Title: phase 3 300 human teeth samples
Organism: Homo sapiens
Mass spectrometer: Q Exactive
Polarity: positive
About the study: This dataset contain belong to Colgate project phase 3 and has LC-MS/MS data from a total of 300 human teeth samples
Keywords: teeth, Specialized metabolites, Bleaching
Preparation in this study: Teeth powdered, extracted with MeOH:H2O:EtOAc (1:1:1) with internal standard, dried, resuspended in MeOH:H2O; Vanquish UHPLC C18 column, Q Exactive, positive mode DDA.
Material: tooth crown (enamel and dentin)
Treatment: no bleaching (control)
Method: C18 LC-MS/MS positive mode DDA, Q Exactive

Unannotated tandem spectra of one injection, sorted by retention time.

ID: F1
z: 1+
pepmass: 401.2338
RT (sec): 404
#Mass|intensity
57.070|6
81.070|5
95.086|11
97.065|10
99.044|6
109.102|7
113.060|6
121.101|6
123.042|18
123.081|7
137.058|10
153.092|6
197.079|9
329.176|18
351.148|7
401.235|100

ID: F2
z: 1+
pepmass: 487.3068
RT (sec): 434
#Mass|intensity
81.941|4
97.065|5
121.101|4
123.081|7
153.090|4
213.058|11
319.120|5
329.177|8
334.700|4
343.196|4
385.202|14
478.457|4
487.307|100

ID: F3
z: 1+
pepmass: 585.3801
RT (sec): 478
#Mass|intensity
97.065|14
99.044|9
101.060|10
109.102|9
123.042|6
123.081|13
162.866|6
181.085|6
246.081|7
278.349|6
401.195|7
465.473|10
542.765|7
585.380|100
